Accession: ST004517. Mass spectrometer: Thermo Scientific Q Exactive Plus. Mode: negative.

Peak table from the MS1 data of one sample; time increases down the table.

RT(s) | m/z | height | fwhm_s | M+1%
204 | 203.083 | 2.6e5 | 73 | -
204 | 281.099 | 1.0e6 | 10 | 10
204 | 437.214 | 3.2e5 | 6 | 24
205 | 246.044 | 1.9e5 | 11 | 10
205 | 317.020 | 1.0e5 | 10 | -
205 | 332.096 | 1.2e5 | 10 | 11
205 | 88.040 | 8.3e4 | 14 | -
205 | 286.091 | 1.2e5 | 11 | -
205 | 318.029 | 1.2e5 | 9 | -
210 | 146.939 | 2.0e5 | 103 | -
210 | 241.899 | 1.6e5 | 21 | -
210 | 214.880 | 1.4e5 | 22 | -
211 | 207.087 | 6.5e5 | 9 | 9
211 | 236.056 | 1.2e5 | 8 | 13
212 | 235.926 | 5.3e5 | 165 | 5
212 | 207.931 | 5.2e5 | 165 | -
213 | 161.082 | 1.4e5 | 8 | 9
215 | 316.151 | 1.6e5 | 8 | 14
216 | 221.067 | 1.2e5 | 7 | 8
219 | 240.052 | 1.6e5 | 7 | 10
219 | 201.125 | 1.5e5 | 7 | 10
219 | 147.066 | 2.2e5 | 7 | 7
219 | 261.008 | 1.8e5 | 6 | 12
221 | 187.109 | 6.9e5 | 6 | 9
222 | 211.025 | 1.2e5 | 6 | 11
222 | 346.162 | 3.1e5 | 7 | 15
223 | 88.988 | 4.0e5 | 4 | -
223 | 231.135 | 1.8e5 | 6 | 11
225 | 112.986 | 4.8e5 | 4 | -
226 | 189.077 | 2.3e5 | 8 | 9
227 | 227.140 | 2.1e5 | 7 | 12
228 | 161.046 | 4.3e5 | 7 | 6
229 | 158.082 | 3.2e5 | 8 | 7
229 | 219.051 | 1.2e5 | 5 | 9
230 | 245.114 | 9.9e5 | 6 | 11
230 | 165.031 | 6.1e5 | 15 | -
230 | 88.988 | 3.4e5 | 8 | -
230 | 227.104 | 2.6e5 | 6 | 10
231 | 112.986 | 5.1e5 | 8 | -
231 | 116.929 | 4.1e5 | 3 | -
231 | 202.109 | 1.1e5 | 6 | 11
234 | 153.019 | 4.1e5 | 3 | -
234 | 160.040 | 1.1e5 | 5 | -
235 | 255.124 | 3.8e5 | 5 | 14
235 | 259.130 | 3.9e5 | 6 | 12
235 | 285.055 | 1.0e5 | 9 | -
236 | 153.019 | 4.6e5 | 3 | 7
236 | 121.041 | 3.2e5 | 3 | -
236 | 277.119 | 7.1e5 | 7 | 14
236 | 316.151 | 3.4e5 | 5 | 13
236 | 88.988 | 3.2e5 | 14 | -
236 | 246.992 | 9.2e4 | 5 | -
238 | 121.041 | 5.4e5 | 2 | 6
239 | 344.183 | 8.4e4 | 4 | -
240 | 204.030 | 1.1e5 | 4 | 12
241 | 189.041 | 2.0e5 | 5 | 7
241 | 269.114 | 1.6e5 | 5 | 14
241 | 187.061 | 1.7e5 | 8 | 9
242 | 184.062 | 7.9e5 | 6 | 8
242 | 360.141 | 9.5e4 | 5 | 15
244 | 229.156 | 2.7e5 | 4 | 11
245 | 252.135 | 1.3e5 | 5 | 14
246 | 129.056 | 3.7e5 | 6 | -
246 | 203.056 | 1.8e5 | 5 | 10
246 | 190.055 | 8.9e4 | 6 | -
248 | 261.978 | 2.2e5 | 6 | 5
248 | 216.981 | 1.8e5 | 7 | 5
248 | 235.119 | 1.2e5 | 3 | -
248 | 202.033 | 1.1e5 | 7 | -
248 | 224.989 | 9.7e4 | 8 | -
249 | 314.125 | 2.8e5 | 4 | 13
249 | 288.030 | 2.6e5 | 4 | -
249 | 185.043 | 2.0e5 | 6 | 7
249 | 257.101 | 1.7e5 | 4 | 14
249 | 300.031 | 1.4e5 | 4 | 13
250 | 305.118 | 8.6e4 | 4 | -
250 | 469.209 | 2.6e5 | 3 | 22
251 | 233.103 | 1.5e5 | 5 | 12
252 | 145.051 | 8.6e5 | 5 | 6
252 | 355.104 | 1.6e5 | 4 | 16
252 | 123.045 | 5.4e5 | 4 | -
252 | 195.052 | 2.9e5 | 4 | 8
253 | 188.093 | 1.7e5 | 6 | 10
254 | 116.929 | 4.1e5 | 8 | -
254 | 101.024 | 2.5e5 | 500 | -
254 | 360.141 | 2.1e5 | 4 | 16
254 | 299.063 | 1.3e5 | 3 | 9
254 | 217.015 | 1.3e5 | 5 | 7
254 | 293.950 | 1.1e5 | 5 | -
254 | 309.095 | 1.1e5 | 4 | -
254 | 150.027 | 9.9e4 | 5 | -
254 | 234.005 | 9.0e4 | 6 | -
254 | 112.986 | 5.9e5 | 21 | -
254 | 248.953 | 8.6e4 | 5 | -
255 | 176.039 | 1.5e5 | 4 | -
256 | 281.089 | 1.0e5 | 4 | -
258 | 279.085 | 1.5e5 | 3 | -
258 | 357.178 | 1.5e5 | 4 | 15
258 | 116.929 | 3.9e5 | 4 | -
259 | 316.152 | 1.8e5 | 4 | -
260 | 112.986 | 5.4e5 | 5 | -
260 | 272.162 | 9.1e4 | 4 | 15
261 | 269.067 | 1.8e5 | 4 | 13
262 | 187.061 | 1.5e5 | 10 | 10
262 | 112.986 | 5.2e5 | 4 | -
262 | 116.929 | 4.4e5 | 5 | -
262 | 295.080 | 1.2e5 | 3 | -
262 | 365.019 | 9.7e4 | 4 | 13
263 | 207.033 | 3.2e5 | 4 | 9
265 | 229.156 | 7.5e5 | 6 | 12
265 | 472.159 | 6.6e5 | 3 | 23
265 | 143.071 | 2.2e5 | 10 | 7
265 | 314.125 | 8.8e4 | 4 | 15
265 | 344.183 | 2.3e5 | 3 | 14
265 | 346.162 | 1.1e5 | 4 | -
267 | 167.035 | 4.2e5 | 4 | 8
267 | 302.136 | 2.3e5 | 4 | 9
267 | 240.052 | 2.1e5 | 4 | 11
267 | 298.145 | 1.3e5 | 4 | 23
267 | 389.122 | 8.7e4 | 4 | -
268 | 233.103 | 1.1e5 | 12 | -
268 | 227.104 | 6.6e5 | 4 | 12
268 | 290.100 | 1.0e5 | 4 | -
269 | 189.077 | 9.8e5 | 4 | 8
269 | 259.130 | 9.0e5 | 4 | 11
269 | 158.082 | 4.0e5 | 6 | 8
269 | 221.093 | 1.4e5 | 4 | -
270 | 243.135 | 2.0e5 | 4 | 13
270 | 183.030 | 5.8e5 | 4 | 8
270 | 204.030 | 3.7e5 | 3 | 11
270 | 353.099 | 1.9e5 | 3 | 9
270 | 154.015 | 1.3e5 | 4 | -
271 | 316.151 | 3.1e5 | 4 | 12
271 | 271.070 | 3.0e5 | 8 | 12
271 | 349.013 | 1.3e5 | 8 | 14
271 | 258.098 | 1.2e5 | 6 | 11
271 | 348.005 | 1.1e5 | 7 | -
271 | 204.080 | 1.1e5 | 4 | -
271 | 501.232 | 1.0e5 | 3 | 24
271 | 394.010 | 1.0e5 | 8 | 18
271 | 357.021 | 8.5e4 | 6 | 17
272 | 116.929 | 5.0e5 | 32 | -
272 | 249.088 | 2.3e5 | 5 | 16
272 | 429.154 | 2.3e5 | 3 | 22
272 | 116.050 | 2.0e5 | 4 | -
272 | 385.140 | 1.2e5 | 5 | 31
272 | 210.041 | 1.1e5 | 3 | -
272 | 188.035 | 1.1e5 | 17 | -
272 | 665.181 | 8.8e4 | 3 | 33
272 | 175.098 | 8.8e4 | 9 | -
272 | 516.231 | 8.4e4 | 3 | -
273 | 151.040 | 4.9e5 | 5 | 8
273 | 330.167 | 8.1e5 | 4 | 15
273 | 228.143 | 2.7e5 | 10 | 6
273 | 518.205 | 1.1e5 | 5 | 62
273 | 217.108 | 8.8e4 | 17 | -
274 | 163.040 | 2.9e5 | 5 | 10
274 | 236.057 | 1.4e5 | 5 | 19
274 | 282.062 | 6.5e5 | 4 | 13
274 | 363.109 | 3.5e5 | 3 | 16
274 | 135.045 | 3.3e5 | 5 | 10
274 | 249.038 | 1.5e5 | 5 | -
274 | 266.028 | 1.5e5 | 5 | -
274 | 280.083 | 1.1e5 | 5 | -
274 | 385.090 | 1.1e5 | 4 | 31
274 | 409.198 | 1.0e5 | 4 | 24
274 | 325.973 | 1.0e5 | 4 | -
274 | 280.975 | 9.7e4 | 3 | -
275 | 380.146 | 1.0e5 | 3 | 17
276 | 286.003 | 4.9e5 | 3 | 11
277 | 374.157 | 3.0e5 | 4 | 17
278 | 265.093 | 2.6e5 | 3 | 11
278 | 243.051 | 1.6e5 | 3 | 10
279 | 221.068 | 1.3e5 | 3 | -
280 | 258.052 | 1.1e5 | 3 | 15
281 | 216.124 | 4.1e5 | 3 | 10
281 | 279.099 | 3.3e5 | 4 | 14
281 | 316.151 | 2.3e5 | 4 | 13
281 | 253.083 | 1.8e5 | 4 | 12
282 | 291.099 | 2.7e5 | 4 | 19
282 | 324.023 | 2.6e5 | 3 | 12
282 | 405.142 | 1.9e5 | 4 | 20
284 | 252.088 | 2.8e5 | 4 | 15
285 | 186.023 | 4.0e5 | 4 | 8
285 | 142.033 | 1.2e5 | 5 | -
285 | 270.114 | 5.8e5 | 3 | 17
285 | 388.173 | 2.5e5 | 3 | 16
285 | 316.119 | 1.8e5 | 3 | 19
286 | 293.115 | 4.9e5 | 4 | 14
286 | 222.077 | 4.0e5 | 4 | 11
286 | 199.061 | 2.3e5 | 4 | 13
287 | 502.216 | 8.8e4 | 3 | 24
287 | 247.109 | 2.2e5 | 4 | 15
287 | 342.167 | 1.5e5 | 5 | 16
289 | 450.145 | 3.6e5 | 3 | 23
289 | 365.135 | 1.4e5 | 4 | 18
289 | 178.051 | 1.3e5 | 4 | -
289 | 513.141 | 1.2e5 | 3 | 21
290 | 283.130 | 4.3e5 | 6 | 13
290 | 229.156 | 2.3e5 | 4 | 13
